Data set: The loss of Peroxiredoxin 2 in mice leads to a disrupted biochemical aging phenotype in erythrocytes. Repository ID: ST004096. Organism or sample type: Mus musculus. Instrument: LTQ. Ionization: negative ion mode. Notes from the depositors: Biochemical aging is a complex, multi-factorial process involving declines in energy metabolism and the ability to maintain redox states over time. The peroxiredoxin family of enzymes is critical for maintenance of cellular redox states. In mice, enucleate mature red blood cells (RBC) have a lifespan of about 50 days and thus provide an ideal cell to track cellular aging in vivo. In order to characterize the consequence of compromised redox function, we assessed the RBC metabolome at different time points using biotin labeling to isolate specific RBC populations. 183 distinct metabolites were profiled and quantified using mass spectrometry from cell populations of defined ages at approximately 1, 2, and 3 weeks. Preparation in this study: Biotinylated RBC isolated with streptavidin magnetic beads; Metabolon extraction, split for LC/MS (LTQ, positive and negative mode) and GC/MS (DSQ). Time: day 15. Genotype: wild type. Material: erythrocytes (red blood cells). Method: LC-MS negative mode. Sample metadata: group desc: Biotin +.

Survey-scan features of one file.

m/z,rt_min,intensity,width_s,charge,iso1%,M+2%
222.3,0.15,2.0e3,2,-,-,-
120.4,0.17,4.8e3,11,-,-,-
260.0,0.20,9.6e2,3,-,-,-
246.4,0.21,1.7e3,5,1,16,-
247.0,0.23,1.3e3,5,-,-,-
267.1,0.26,1.2e3,5,-,-,-
237.0,0.28,9.6e2,4,-,-,-
246.1,0.29,1.3e3,9,-,-,-
266.3,0.33,1.1e3,6,-,-,-
120.3,0.44,2.9e3,10,-,-,-
278.4,0.44,9.5e2,8,-,-,-
329.8,0.44,9.4e2,3,-,-,-
222.1,0.47,1.1e3,6,-,-,-
202.1,0.47,1.1e3,9,-,-,-
117.1,0.48,8.8e3,12,-,-,-
316.6,0.50,1.8e3,21,-,-,-
242.2,0.50,1.2e3,3,-,-,-
224.0,0.50,9.6e2,3,-,-,-
342.9,0.54,1.4e3,3,1,38,-
552.9,0.54,1.3e3,2,-,-,-
364.9,0.54,1.3e4,2,1,18,-
796.5,0.54,4.4e3,4,-,-,-
568.8,0.54,1.1e3,4,-,-,-
302.9,0.54,1.0e3,4,-,-,-
805.1,0.55,2.4e3,2,-,-,-
604.7,0.56,3.3e3,2,-,-,-
946.6,0.56,1.7e3,2,-,-,-
574.6,0.56,1.1e3,4,-,-,-
309.0,0.56,3.3e3,3,-,-,-
369.0,0.56,1.7e3,2,-,-,-
397.1,0.56,1.6e3,3,-,-,-
380.1,0.56,1.3e3,3,-,-,-
220.1,0.56,1.1e3,3,-,-,-
399.1,0.56,1.0e3,4,-,-,-
432.8,0.57,1.1e4,2,-,-,-
191.1,0.57,6.5e3,3,-,-,-
716.3,0.57,3.0e3,2,-,-,-
154.1,0.57,2.7e3,4,-,-,-
422.1,0.57,1.2e3,3,-,-,-
538.1,0.57,1.1e3,1,-,-,-
352.9,0.58,1.1e4,2,-,-,-
370.9,0.58,1.0e4,2,1,7,16
275.0,0.58,3.8e3,3,-,-,-
334.9,0.58,3.8e3,2,-,-,-
291.1,0.58,3.3e3,3,-,-,-
120.3,0.58,2.4e3,4,-,-,-
556.7,0.58,1.4e3,3,-,-,-
272.1,0.58,1.3e3,4,-,-,-
351.2,0.58,1.2e3,2,-,-,-
636.5,0.58,1.2e3,2,-,-,-
520.5,0.58,9.9e2,2,-,-,-
169.0,0.59,1.1e4,7,-,-,-
522.1,0.59,7.9e3,3,1,24,10
579.1,0.59,3.4e3,3,1,17,-
260.4,0.59,2.6e3,4,-,-,-
284.7,0.59,2.3e3,3,-,-,-
628.4,0.59,1.8e3,2,-,-,-
176.8,0.59,9.1e3,2,-,-,-
436.8,0.59,4.9e3,2,1,23,-
261.2,0.59,2.7e3,3,-,-,-
446.8,0.59,2.2e3,2,-,-,-
717.4,0.59,1.8e3,4,-,-,-
248.1,0.59,1.1e3,3,-,-,-
289.1,0.60,1.1e4,3,-,-,-
478.7,0.60,9.5e3,2,-,-,-
558.5,0.60,8.0e3,3,-,-,-
451.7,0.60,8.0e3,3,-,-,-
229.0,0.60,7.4e3,3,-,-,-
576.6,0.60,3.5e3,2,-,-,-
192.3,0.60,3.0e3,4,-,-,-
285.1,0.60,2.8e3,4,-,-,-
349.1,0.60,2.3e3,4,-,-,-
554.8,0.60,1.8e3,2,-,-,-
486.8,0.60,1.6e3,2,-,-,-
300.2,0.60,1.6e3,4,-,-,-
551.9,0.60,1.5e3,4,-,-,-
212.1,0.60,1.5e3,2,-,-,-
462.6,0.60,1.5e3,2,-,-,-
744.8,0.60,1.1e3,3,-,-,-
375.0,0.60,1.0e3,4,-,-,-
594.1,0.60,9.3e2,3,-,-,-
454.7,0.61,1.0e4,2,1,40,-
684.3,0.61,9.6e3,2,-,-,-
585.8,0.61,8.6e3,2,-,-,-
386.9,0.61,6.7e3,3,-,-,-
484.6,0.61,6.3e3,2,-,-,-
490.5,0.61,5.1e3,2,-,-,-
562.5,0.61,5.0e3,2,-,-,-
333.7,0.61,5.0e3,3,-,-,-
328.7,0.61,4.0e3,3,-,-,-
549.7,0.61,3.6e3,1,1,56,-
424.6,0.61,3.4e3,2,-,-,-
533.8,0.61,3.0e3,4,1,53,-
558.0,0.61,2.8e3,3,-,-,-
658.0,0.61,2.4e3,2,-,-,-
729.7,0.61,2.3e3,2,-,-,-
576.1,0.61,1.9e3,3,-,-,-
637.7,0.61,1.7e3,3,-,-,-
379.2,0.61,9.6e2,3,-,-,-
259.1,0.61,1.1e4,3,-,-,-
334.0,0.61,7.1e3,2,-,-,-
134.1,0.61,6.9e3,3,-,-,-
392.6,0.61,6.6e3,2,-,-,-
552.6,0.61,5.0e3,2,1,46,-
114.2,0.61,4.8e3,4,-,-,-
402.6,0.61,4.7e3,3,1,29,-
478.2,0.61,3.7e3,3,-,-,-
432.0,0.61,3.4e3,3,-,-,-
650.4,0.61,2.7e3,2,-,-,-
652.3,0.61,2.5e3,2,-,-,-
588.5,0.61,2.3e3,3,-,-,-
257.2,0.61,2.2e3,4,-,-,-
536.7,0.61,1.9e3,2,-,-,-
203.2,0.61,1.5e3,5,-,-,-
610.5,0.61,1.3e3,3,-,-,-
634.4,0.61,1.2e3,3,-,-,-
701.6,0.62,9.9e3,2,-,-,-
701.1,0.62,4.3e3,3,-,-,-
426.3,0.62,2.8e3,3,-,-,-
452.8,0.62,2.6e3,2,1,40,-
651.5,0.62,2.2e3,2,-,-,-
316.6,0.62,2.1e3,3,-,-,-
582.3,0.62,1.2e3,3,-,-,-
282.0,0.63,1.0e4,2,-,-,-
176.2,0.63,6.2e3,3,-,-,-
178.1,0.63,4.6e3,4,-,-,-
759.8,0.63,1.6e3,3,-,-,-
394.8,0.63,1.2e3,2,-,-,-
230.1,0.64,1.1e4,2,-,-,-
710.8,0.64,8.1e3,2,-,-,-
662.5,0.64,7.8e3,2,-,-,-
760.5,0.64,4.2e3,1,-,-,-
401.4,0.64,3.1e3,3,-,-,-
336.1,0.64,9.8e2,3,-,-,-
244.0,0.64,1.1e4,2,-,-,-
341.0,0.64,1.0e4,2,-,-,-
341.8,0.64,8.8e3,2,-,-,-
364.9,0.64,7.4e3,2,-,-,-
442.1,0.64,4.8e3,4,-,-,-
339.8,0.64,4.5e3,2,-,-,-
188.1,0.64,4.2e3,3,-,-,-
322.1,0.64,2.8e3,3,-,-,-
296.1,0.64,2.4e3,2,-,-,-
615.2,0.64,2.1e3,2,-,-,-
291.1,0.65,1.1e4,2,-,-,-
358.4,0.65,1.1e4,2,-,-,-
168.1,0.65,1.0e4,2,-,-,-
248.6,0.65,9.6e3,2,-,-,-
331.0,0.65,7.3e3,2,-,-,-
246.3,0.65,6.4e3,1,-,-,-
170.1,0.65,5.1e3,3,-,-,-
126.1,0.65,4.6e3,3,-,-,-
322.9,0.65,4.4e3,2,-,-,-
293.8,0.65,4.2e3,2,-,-,-
258.0,0.65,3.1e3,2,-,-,-
648.1,0.65,2.5e3,3,-,-,-
370.1,0.65,2.2e3,6,-,-,-
277.1,0.65,2.0e3,3,-,-,-
641.1,0.65,1.4e3,2,-,-,-
680.1,0.65,1.1e3,3,-,-,-
330.0,0.66,1.2e4,1,-,-,-
148.1,0.66,9.0e3,3,-,-,-
489.9,0.66,8.4e3,2,-,-,-
208.9,0.66,6.8e3,4,-,-,-
274.2,0.66,3.5e3,1,-,-,-
571.1,0.66,3.5e3,2,-,-,-
128.2,0.66,3.4e3,2,-,-,-
345.0,0.66,2.7e3,2,-,-,-
287.1,0.66,1.8e3,3,-,-,-
200.0,0.66,1.2e4,2,-,-,-
202.2,0.66,7.2e3,1,-,-,-
254.7,0.67,8.6e3,2,-,-,-
487.2,0.67,8.0e3,3,-,-,-
308.6,0.68,1.3e4,2,-,-,-
224.9,0.68,1.2e4,2,-,-,-
294.8,0.68,1.0e4,2,-,-,-
476.7,0.68,1.0e4,4,-,-,-
342.7,0.68,9.0e3,2,-,-,-
679.1,0.68,8.7e3,3,-,-,-
388.0,0.68,1.3e4,5,-,-,-
599.6,0.68,1.2e4,4,-,-,-
788.1,0.68,1.2e4,4,-,-,-
256.8,0.68,1.2e4,5,-,-,-
546.6,0.68,1.2e4,3,-,-,-
596.6,0.68,1.2e4,1,-,-,-
646.4,0.68,1.2e4,2,-,-,-
360.0,0.68,1.1e4,2,-,-,-
626.4,0.68,1.1e4,3,-,-,-
615.5,0.68,1.1e4,4,-,-,-
378.7,0.68,1.1e4,2,-,-,-
147.1,0.68,1.1e4,5,-,-,-
932.4,0.68,1.1e4,3,-,-,-
728.6,0.68,1.0e4,5,-,-,-
531.8,0.68,9.0e3,4,-,-,-
258.9,0.68,6.6e3,2,-,-,-
399.9,0.68,6.1e3,2,-,-,-
352.7,0.69,1.3e4,6,-,-,-
662.3,0.69,1.3e4,4,-,-,-
589.6,0.69,1.3e4,4,-,-,-
775.5,0.69,1.2e4,3,-,-,-
742.7,0.69,1.2e4,3,-,-,-
713.4,0.69,1.2e4,3,-,-,-
628.9,0.69,1.2e4,6,-,-,-
282.2,0.69,1.1e4,2,-,-,-
764.2,0.69,1.1e4,4,-,-,-
413.8,0.69,1.1e4,2,-,-,-
748.3,0.69,1.1e4,3,-,-,-
766.6,0.69,1.1e4,4,-,-,-
175.0,0.69,1.1e4,3,-,-,-
312.0,0.69,1.1e4,5,-,-,-
609.1,0.69,1.1e4,3,-,-,-
431.8,0.69,1.1e4,4,-,-,-
477.7,0.69,1.0e4,4,-,-,-
624.3,0.69,1.0e4,5,-,-,-
543.0,0.69,9.6e3,5,-,-,-
423.6,0.69,9.4e3,4,-,-,-
817.0,0.69,9.3e3,4,-,-,-
327.1,0.69,8.8e3,5,-,-,-
883.8,0.69,8.7e3,3,-,-,-
131.1,0.69,8.6e3,6,-,-,-
724.4,0.69,8.1e3,6,-,-,-
898.4,0.69,7.9e3,3,-,-,-
117.2,0.69,7.4e3,27,-,-,-
910.1,0.69,6.1e3,3,-,-,-
552.3,0.70,1.3e4,3,-,-,-
793.6,0.70,1.3e4,4,1,64,-
624.7,0.70,1.3e4,4,-,-,-
320.9,0.70,1.3e4,5,-,-,-
382.0,0.70,1.3e4,4,-,-,-
604.7,0.70,1.3e4,4,-,-,-
522.7,0.70,1.3e4,4,-,-,-
602.4,0.70,1.3e4,4,-,-,-
876.4,0.70,1.3e4,2,-,-,-
706.5,0.70,1.2e4,4,-,-,-
690.2,0.70,1.2e4,4,-,-,-
603.1,0.70,1.2e4,4,-,-,-
675.9,0.70,1.2e4,3,-,-,-
761.4,0.70,1.2e4,4,-,-,-
670.3,0.70,1.2e4,3,-,-,-
711.5,0.70,1.2e4,5,-,-,-
406.9,0.70,1.1e4,4,-,-,-
701.6,0.70,1.1e4,4,-,-,-
734.2,0.70,1.1e4,3,1,68,-
756.0,0.70,1.1e4,4,-,-,-
820.0,0.70,1.1e4,4,-,-,-
608.6,0.70,1.1e4,2,-,-,-
397.7,0.70,1.1e4,5,-,-,-
862.2,0.70,1.0e4,2,-,-,-
827.6,0.70,9.9e3,4,-,-,-
509.0,0.70,9.6e3,3,-,-,-
495.9,0.70,9.6e3,4,-,-,-
771.3,0.70,9.3e3,3,-,-,-
831.0,0.70,8.8e3,4,-,-,-
942.9,0.70,8.4e3,2,-,-,-
727.9,0.70,8.4e3,5,-,-,-
421.8,0.70,8.3e3,3,-,-,-
881.8,0.70,8.2e3,3,-,-,-
868.3,0.70,6.5e3,4,-,-,-
585.8,0.71,1.3e4,4,-,-,-
606.4,0.71,1.2e4,3,-,-,-
319.6,0.71,1.2e4,5,-,-,-
759.7,0.71,1.1e4,3,-,-,-
806.2,0.71,1.1e4,5,-,-,-
676.3,0.71,1.1e4,4,-,-,-
620.7,0.71,1.1e4,5,-,-,-
801.0,0.71,1.1e4,4,-,-,-
905.7,0.71,1.1e4,3,1,74,-
712.6,0.71,1.1e4,5,-,-,-
854.2,0.71,1.1e4,3,-,-,-
842.8,0.71,1.0e4,4,-,-,-
298.0,0.71,1.0e4,3,-,-,-
773.6,0.71,1.0e4,3,-,-,-
717.2,0.71,9.8e3,4,-,-,-
531.1,0.71,9.2e3,4,-,-,-
136.1,0.71,8.7e3,5,-,-,-
298.9,0.71,7.5e3,6,-,-,-
685.9,0.71,7.4e3,5,-,-,-
590.7,0.71,1.3e4,4,-,-,-
780.9,0.71,1.3e4,3,1,65,-
827.3,0.71,1.3e4,3,-,-,-
162.1,0.71,1.2e4,6,-,-,-
858.1,0.71,1.2e4,3,-,-,-
873.9,0.71,1.2e4,3,-,-,-
651.8,0.71,1.2e4,2,-,-,-
778.6,0.71,1.2e4,2,-,-,-
811.0,0.71,1.1e4,5,-,-,-
168.2,0.71,1.1e4,3,-,-,-
784.1,0.71,1.1e4,4,-,-,-
262.1,0.71,1.1e4,4,-,-,-
394.0,0.71,1.1e4,5,-,-,-
284.3,0.71,1.1e4,4,-,-,-
904.3,0.71,9.5e3,3,-,-,-
882.7,0.71,9.1e3,5,-,-,-
769.1,0.71,9.0e3,3,-,-,-
116.2,0.71,8.7e3,6,-,-,-
718.4,0.71,8.2e3,5,-,-,-
917.3,0.71,8.1e3,2,-,-,-
248.0,0.71,7.7e3,6,-,-,-
351.7,0.71,7.3e3,5,-,-,-
741.1,0.71,7.2e3,2,-,-,-
884.7,0.71,7.2e3,3,-,-,-
139.1,0.71,7.1e3,6,-,-,-
663.8,0.71,6.2e3,3,-,-,-
659.7,0.72,1.2e4,4,-,-,-
693.7,0.72,1.1e4,3,-,-,-
758.5,0.72,1.1e4,3,-,-,-
864.0,0.72,1.1e4,3,-,-,-
375.9,0.72,1.0e4,5,-,-,-
672.6,0.72,1.0e4,3,-,-,-
740.5,0.72,9.8e3,3,-,-,-
646.8,0.72,9.0e3,2,-,-,-
832.0,0.72,6.6e3,4,-,-,-
585.2,0.73,1.3e4,3,-,-,-
134.4,0.73,1.2e4,3,-,-,-
821.9,0.73,1.2e4,4,-,-,-
174.2,0.73,9.6e3,6,-,-,-
108.1,0.73,9.5e3,38,-,-,-
283.5,0.73,7.9e3,5,-,-,-
414.0,0.73,7.7e3,2,-,-,-
640.6,0.73,7.7e3,2,-,-,-
208.1,0.73,7.5e3,3,-,-,-
861.7,0.73,6.2e3,2,-,-,-
448.1,0.73,9.8e3,3,-,-,-
226.1,0.73,9.6e3,5,-,-,-
244.2,0.74,1.2e4,2,-,-,-
178.2,0.74,8.4e3,3,-,-,-
120.3,0.74,4.7e3,23,-,-,-
473.7,0.74,3.7e3,2,-,-,-
217.0,0.75,2.2e3,3,-,-,-
290.1,0.76,7.0e3,3,-,-,-
214.1,0.76,6.0e3,3,-,-,-
341.2,0.76,5.6e3,2,-,-,-
476.9,0.76,4.1e3,2,-,-,-
293.6,0.76,3.9e3,2,-,-,-
338.1,0.77,6.8e3,2,-,-,-
377.2,0.77,5.1e3,3,-,-,-
339.1,0.77,2.8e3,3,-,-,-
140.1,0.77,2.7e3,17,-,-,-
176.2,0.77,2.5e3,5,-,-,-
415.2,0.77,2.2e3,3,-,-,-
684.1,0.77,2.0e3,1,-,-,-
236.9,0.77,1.3e3,3,-,-,-
204.1,0.77,1.2e3,7,-,-,-
153.0,0.78,1.2e4,9,-,-,-
612.8,0.78,7.8e3,2,-,-,-
164.1,0.78,4.2e3,61,-,-,-
401.0,0.78,3.2e3,3,-,-,-
417.8,0.78,2.0e3,2,1,31,-
501.3,0.78,1.8e3,4,-,-,-
430.9,0.78,1.5e3,2,-,-,-
114.2,0.78,6.3e3,3,-,-,-
480.1,0.78,2.8e3,2,-,-,-
342.0,0.78,2.4e3,4,-,-,-
400.0,0.78,1.2e3,3,-,-,-
435.6,0.78,1.2e3,3,-,-,-
653.2,0.78,1.0e3,3,-,-,-
111.3,0.79,3.6e3,8,-,-,-
207.2,0.79,3.6e3,3,-,-,-
225.2,0.79,2.5e3,7,-,-,-
350.4,0.79,1.1e3,5,-,-,-
236.2,0.79,1.0e3,5,-,-,-
299.2,0.80,1.8e3,3,-,-,-
468.2,0.80,1.5e3,2,-,-,-
336.8,0.80,1.3e3,3,-,-,-
384.0,0.80,1.1e3,3,-,-,-
285.3,0.81,1.2e3,5,-,-,-
502.5,0.81,1.3e3,5,-,-,-
365.3,0.81,9.8e2,2,-,-,-
311.9,0.82,7.1e3,2,-,-,-
244.2,0.82,2.6e3,4,-,-,-
457.1,0.82,2.4e3,2,1,34,20
276.1,0.82,1.9e3,2,-,-,-
273.8,0.83,4.0e3,3,-,-,-
311.4,0.83,1.8e3,4,-,-,-
113.1,0.84,1.1e4,4,-,-,-
351.2,0.84,2.0e3,4,-,-,-
273.3,0.84,1.6e3,5,-,-,-
316.3,0.84,1.5e3,9,-,-,-
267.0,0.85,3.3e3,3,-,-,-
333.1,0.85,1.4e3,2,-,-,-
503.1,0.86,9.5e2,5,-,-,-
334.3,0.86,9.3e2,4,-,-,-
360.2,0.87,1.1e3,2,-,-,-
344.4,0.88,1.0e3,6,-,-,-
558.1,0.89,1.6e3,2,1,30,-
330.4,0.89,1.6e3,4,-,-,-
326.2,0.90,1.1e3,2,-,-,-
643.1,0.91,3.3e3,2,1,38,-
320.8,0.91,1.8e3,2,-,-,-
328.4,0.91,9.7e2,6,-,-,-
310.2,0.91,9.6e2,2,-,-,-
266.5,0.91,1.1e3,2,-,-,-
274.1,0.93,1.0e3,2,-,-,-
543.7,0.94,2.9e3,5,-,-,-
482.2,0.94,1.1e3,6,-,-,-
282.6,0.94,1.1e3,5,-,-,-
263.2,0.94,2.3e3,4,-,-,-
263.9,0.95,8.3e3,3,1,26,-
141.1,0.95,3.4e3,43,-,-,-
196.1,0.95,2.0e3,16,-,-,-
